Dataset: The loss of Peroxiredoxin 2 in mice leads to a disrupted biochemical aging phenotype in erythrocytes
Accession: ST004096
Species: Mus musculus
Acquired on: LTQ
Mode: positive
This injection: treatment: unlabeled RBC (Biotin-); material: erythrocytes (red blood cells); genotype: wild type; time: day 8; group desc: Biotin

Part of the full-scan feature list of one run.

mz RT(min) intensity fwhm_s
578.3 5.48 4.3e4 2
369.4 5.48 4.1e4 5
510.4 5.48 3.9e4 3
738.4 5.48 3.7e4 5
506.5 5.48 3.6e4 4
740.6 5.48 3.5e4 8
771.4 5.48 3.3e4 3
483.2 5.48 2.8e4 5
617.6 5.48 2.4e4 2
681.6 5.48 2.2e4 5
737.0 5.48 2.2e4 3
706.7 5.48 1.9e4 4
874.6 5.48 1.8e4 3
453.4 5.48 7.5e4 5
483.4 5.48 4.5e4 4
628.5 5.48 4.2e4 3
719.1 5.48 3.8e4 2
579.1 5.48 3.6e4 3
317.4 5.48 3.4e4 4
737.7 5.48 2.4e4 3
868.4 5.48 2.4e4 3
747.7 5.48 2.3e4 5
623.6 5.48 2.1e4 4
652.4 5.48 2.1e4 5
153.2 5.48 1.4e4 3
833.6 5.49 7.5e4 10
511.5 5.49 5.1e4 5
776.4 5.49 4.9e4 5
798.6 5.49 4.8e4 1
785.6 5.49 4.1e4 5
278.4 5.49 3.9e4 16
294.1 5.49 3.3e4 3
790.4 5.49 3.3e4 3
820.7 5.49 3.1e4 5
651.4 5.49 3.1e4 13
575.4 5.49 2.0e4 2
620.5 5.49 1.9e4 4
193.1 5.49 1.4e4 2
262.2 5.49 1.4e4 5
505.4 5.50 7.5e4 3
451.2 5.50 3.8e4 8
467.3 5.50 3.5e4 13
585.9 5.50 2.3e4 2
781.5 5.50 2.2e4 3
235.1 5.50 2.1e4 3
145.1 5.50 1.4e4 5
844.6 5.50 7.8e4 2
320.1 5.50 7.0e4 4
321.3 5.50 6.1e4 6
604.4 5.50 4.0e4 4
499.5 5.50 3.6e4 4
170.2 5.50 3.0e4 7
692.3 5.50 2.7e4 6
562.4 5.50 2.5e4 6
739.5 5.50 2.0e4 4
864.5 5.51 5.6e4 2
516.4 5.51 5.0e4 4
610.2 5.51 3.6e4 7
845.5 5.51 3.3e4 5
708.1 5.51 2.8e4 2
258.3 5.51 2.3e4 7
173.1 5.51 7.6e4 47
822.5 5.51 6.0e4 2
476.4 5.51 5.9e4 4
743.7 5.51 4.4e4 3
823.9 5.51 4.3e4 5
561.5 5.51 4.2e4 4
609.7 5.51 4.0e4 2
598.0 5.51 3.8e4 2
474.4 5.51 2.6e4 4
237.3 5.51 2.3e4 3
693.4 5.51 2.2e4 4
557.3 5.51 2.2e4 4
488.3 5.51 2.1e4 7
641.9 5.51 1.9e4 2
742.4 5.52 5.6e4 5
765.1 5.52 5.0e4 3
763.9 5.52 4.2e4 3
404.2 5.52 4.2e4 3
207.1 5.52 3.7e4 5
851.8 5.52 3.2e4 4
358.2 5.52 2.8e4 2
565.5 5.52 2.6e4 3
373.2 5.52 2.3e4 5
127.2 5.52 2.0e4 8
368.4 5.53 5.6e4 5
409.8 5.53 5.1e4 6
827.3 5.53 4.2e4 3
621.6 5.53 4.1e4 2
457.2 5.53 4.0e4 4
799.2 5.53 3.5e4 5
777.7 5.53 3.3e4 7
861.6 5.53 3.1e4 9
694.3 5.53 3.0e4 8
646.4 5.53 2.8e4 3
886.6 5.53 2.7e4 3
630.0 5.53 2.5e4 2
638.6 5.53 2.5e4 4
163.1 5.53 2.3e4 4
179.1 5.53 1.9e4 5
191.2 5.53 1.9e4 5
260.2 5.53 1.9e4 8
493.6 5.53 1.8e4 7
158.2 5.53 1.6e4 5
741.0 5.53 1.5e4 7
868.6 5.53 1.4e4 4
407.5 5.54 7.3e4 4
485.2 5.54 4.9e4 2
803.4 5.54 3.9e4 2
501.7 5.54 3.9e4 2
840.4 5.54 3.9e4 3
462.3 5.54 3.5e4 8
695.4 5.54 3.5e4 4
556.4 5.54 3.3e4 6
572.5 5.54 2.9e4 2
841.7 5.54 2.7e4 4
874.5 5.54 2.7e4 4
876.5 5.54 2.7e4 7
634.4 5.54 2.7e4 5
616.3 5.54 2.4e4 6
612.3 5.54 2.4e4 4
577.5 5.54 2.3e4 9
312.3 5.54 2.2e4 6
374.2 5.54 2.2e4 3
349.3 5.54 2.1e4 5
190.2 5.54 1.9e4 4
902.3 5.54 1.8e4 3
749.4 5.54 1.6e4 6
333.2 5.54 6.9e4 2
796.7 5.54 6.4e4 4
779.5 5.54 6.2e4 7
880.6 5.54 6.2e4 2
794.5 5.54 6.1e4 5
753.5 5.54 6.0e4 3
854.5 5.54 5.9e4 5
824.4 5.54 5.9e4 2
650.4 5.54 5.8e4 7
389.3 5.54 5.1e4 4
622.2 5.54 4.8e4 4
636.5 5.54 4.6e4 2
408.7 5.54 4.2e4 2
595.4 5.54 4.0e4 3
801.8 5.54 3.8e4 3
730.6 5.54 3.6e4 2
658.5 5.54 3.5e4 3
877.8 5.54 3.5e4 1
852.8 5.54 3.5e4 2
866.0 5.54 3.4e4 3
208.2 5.54 3.3e4 13
605.5 5.54 3.1e4 5
347.2 5.54 3.0e4 3
773.5 5.54 2.8e4 6
684.6 5.54 2.8e4 4
629.1 5.54 2.5e4 2
277.3 5.54 2.3e4 5
592.7 5.54 2.3e4 3
601.6 5.54 2.2e4 2
230.1 5.54 2.1e4 5
178.2 5.54 2.0e4 8
221.1 5.54 1.8e4 8
752.3 5.55 7.6e4 4
378.4 5.55 6.1e4 2
778.5 5.55 6.0e4 14
473.4 5.55 5.8e4 4
728.5 5.55 5.6e4 3
872.6 5.55 5.0e4 2
846.5 5.55 4.7e4 4
788.5 5.55 4.0e4 2
364.2 5.55 4.0e4 7
315.2 5.55 3.7e4 6
379.5 5.55 3.6e4 4
848.2 5.55 3.2e4 6
351.3 5.55 3.2e4 5
991.3 5.55 3.0e4 3
709.6 5.55 2.8e4 4
887.5 5.55 2.6e4 4
212.2 5.55 2.5e4 23
508.3 5.55 2.5e4 2
913.8 5.55 2.4e4 2
883.8 5.55 2.4e4 2
864.0 5.55 2.4e4 3
247.2 5.55 2.3e4 5
791.7 5.55 2.2e4 3
514.4 5.55 2.2e4 4
350.5 5.55 2.2e4 5
713.3 5.55 1.5e4 2
366.4 5.55 7.5e4 2
746.6 5.55 5.3e4 5
586.1 5.55 5.1e4 3
339.2 5.55 4.4e4 2
348.5 5.55 3.0e4 2
430.5 5.55 2.4e4 2
211.0 5.55 2.3e4 3
231.2 5.55 2.2e4 8
541.6 5.55 1.7e4 3
228.2 5.55 1.4e4 4
963.6 5.55 1.4e4 2
336.3 5.56 7.9e4 3
380.3 5.56 7.8e4 2
335.3 5.56 4.4e4 4
491.4 5.56 3.5e4 9
667.8 5.56 3.4e4 2
668.6 5.56 2.7e4 3
291.5 5.56 2.4e4 2
637.5 5.56 2.2e4 3
274.2 5.56 1.5e4 8
292.2 5.57 7.4e4 2
870.5 5.57 5.9e4 3
666.3 5.57 4.0e4 4
578.3 5.57 3.6e4 3
869.5 5.57 2.5e4 2
580.4 5.57 2.4e4 3
285.3 5.57 2.1e4 2
346.1 5.57 8.2e4 4
558.2 5.57 7.1e4 2
506.1 5.57 3.4e4 3
487.4 5.57 2.6e4 2
865.5 5.57 2.5e4 3
398.4 5.57 2.2e4 3
529.4 5.57 2.0e4 3
606.3 5.57 1.5e4 3
216.2 5.57 1.3e4 5
254.4 5.57 1.2e4 2
270.3 5.58 5.5e4 2
706.5 5.58 4.0e4 4
762.4 5.58 1.3e4 2
218.2 5.59 1.2e4 6
118.2 5.59 1.1e4 2
694.5 5.59 4.5e4 2
729.7 5.59 3.4e4 5
338.4 5.59 1.6e4 3
179.2 5.59 1.5e4 4
194.2 5.59 1.2e4 3
228.5 5.59 1.1e4 4
557.5 5.59 9.8e3 3
730.8 5.60 2.5e4 2
707.5 5.60 1.8e4 6
685.9 5.60 1.7e4 2
369.7 5.60 1.5e4 4
818.7 5.60 1.4e4 3
334.6 5.60 1.1e4 3
837.4 5.61 1.4e4 3
320.3 5.61 1.2e4 1
715.6 5.61 1.3e4 2
884.6 5.61 1.1e4 3
614.3 5.62 1.2e4 2
723.4 5.63 6.9e4 3
404.2 5.63 4.0e4 2
714.9 5.63 3.2e4 3
271.3 5.63 2.0e4 2
766.8 5.63 1.7e4 2
708.9 5.63 1.6e4 2
889.9 5.63 3.1e4 2
774.5 5.63 1.8e4 2
894.1 5.64 5.9e4 2
541.3 5.64 2.9e4 2
768.0 5.64 2.5e4 4
526.3 5.64 1.8e4 3
315.7 5.64 1.4e4 3
795.8 5.64 1.1e4 3
891.6 5.65 7.6e4 2
282.3 5.65 4.9e4 2
890.6 5.65 2.6e4 2
342.3 5.65 2.1e4 5
547.4 5.65 2.1e4 5
708.3 5.65 1.6e4 3
264.1 5.65 1.4e4 7
551.5 5.65 1.3e4 2
702.8 5.65 4.1e4 2
202.1 5.65 3.7e4 20
532.1 5.65 3.7e4 2
743.4 5.65 3.1e4 5
256.3 5.65 3.0e4 4
416.2 5.65 1.9e4 5
853.5 5.65 1.9e4 3
388.3 5.65 1.9e4 9
444.5 5.65 1.7e4 3
850.1 5.65 1.7e4 2
468.2 5.65 1.6e4 4
878.6 5.65 1.6e4 6
134.2 5.65 1.5e4 3
519.3 5.65 1.4e4 3
907.8 5.65 1.4e4 3
549.3 5.65 1.3e4 3
249.3 5.65 1.2e4 4
808.5 5.66 7.2e4 9
754.1 5.66 4.0e4 2
350.3 5.66 2.5e4 4
503.3 5.66 2.3e4 4
693.6 5.66 2.0e4 3
543.5 5.66 1.9e4 3
277.3 5.66 1.5e4 6
162.1 5.66 1.2e4 3
877.7 5.66 1.2e4 2
214.3 5.66 1.1e4 4
792.6 5.66 5.1e4 7
313.2 5.66 3.9e4 6
306.3 5.66 3.0e4 3
746.1 5.66 2.4e4 3
477.3 5.66 2.3e4 3
405.3 5.66 2.3e4 4
718.3 5.66 1.8e4 3
270.3 5.66 1.6e4 4
430.0 5.66 1.6e4 3
312.3 5.66 1.5e4 3
741.2 5.66 1.5e4 6
520.4 5.66 1.3e4 2
334.3 5.66 1.3e4 2
886.2 5.66 1.1e4 2
753.6 5.67 7.4e4 4
743.9 5.67 4.8e4 2
392.1 5.67 4.5e4 8
737.6 5.67 4.3e4 3
678.5 5.67 3.9e4 2
335.3 5.67 3.6e4 2
327.3 5.67 3.1e4 3
346.3 5.67 3.1e4 4
363.2 5.67 3.0e4 6
299.3 5.67 2.8e4 6
790.3 5.67 2.6e4 4
450.1 5.67 2.3e4 3
533.3 5.67 2.3e4 3
488.4 5.67 2.0e4 5
478.3 5.67 2.0e4 6
213.2 5.67 1.9e4 4
747.5 5.67 1.9e4 4
191.1 5.67 1.9e4 4
100.3 5.67 1.8e4 4
247.2 5.67 1.6e4 4
289.1 5.67 1.6e4 4
240.1 5.67 1.5e4 2
509.5 5.67 1.5e4 4
294.3 5.67 1.5e4 3
422.4 5.67 1.5e4 8
539.7 5.67 1.3e4 4
843.4 5.67 1.2e4 4
261.3 5.67 1.2e4 7
178.2 5.67 1.2e4 3
380.1 5.67 1.1e4 4
492.3 5.68 6.9e4 2
329.4 5.68 6.5e4 5
409.2 5.68 6.4e4 4
501.7 5.68 5.9e4 3
410.3 5.68 5.3e4 2
307.1 5.68 5.0e4 3
426.3 5.68 5.0e4 3
375.3 5.68 4.6e4 2
377.3 5.68 4.6e4 5
434.4 5.68 3.9e4 4
447.2 5.68 3.8e4 4
449.4 5.68 3.6e4 3
491.4 5.68 3.4e4 4
436.4 5.68 3.4e4 3
373.3 5.68 2.9e4 4
301.2 5.68 2.9e4 4
485.6 5.68 2.9e4 4
398.2 5.68 2.8e4 3
104.2 5.68 2.7e4 4
357.2 5.68 2.7e4 6
767.7 5.68 2.4e4 4
507.4 5.68 2.4e4 3
524.4 5.68 2.4e4 2
769.4 5.68 2.3e4 6
257.2 5.68 2.2e4 3
321.3 5.68 2.2e4 3
389.4 5.68 2.2e4 8
424.3 5.68 2.2e4 2
450.4 5.68 2.1e4 6
344.2 5.68 2.1e4 3
215.2 5.68 2.1e4 6
374.2 5.68 2.0e4 5
746.5 5.68 2.0e4 5
347.3 5.68 1.9e4 4
304.2 5.68 1.9e4 6
123.1 5.68 1.9e4 8
720.0 5.68 1.9e4 2
318.2 5.68 1.9e4 4
648.4 5.68 1.8e4 6
504.5 5.68 1.7e4 4
789.8 5.68 1.7e4 3
326.4 5.68 1.7e4 9
892.1 5.68 1.6e4 5
227.2 5.68 1.6e4 6
656.4 5.68 1.3e4 5
844.4 5.68 1.3e4 3
262.2 5.68 1.3e4 2
908.4 5.68 1.2e4 4
317.3 5.68 1.2e4 13
668.4 5.68 1.1e4 4
645.5 5.68 1.1e4 5
137.1 5.68 1.0e4 11
809.5 5.68 7.4e4 3
428.0 5.68 7.3e4 2
433.4 5.68 7.2e4 2
411.0 5.68 6.7e4 4
840.7 5.68 5.8e4 1
356.2 5.68 5.6e4 7
822.7 5.68 5.3e4 3
435.4 5.68 4.7e4 3
425.4 5.68 4.6e4 3
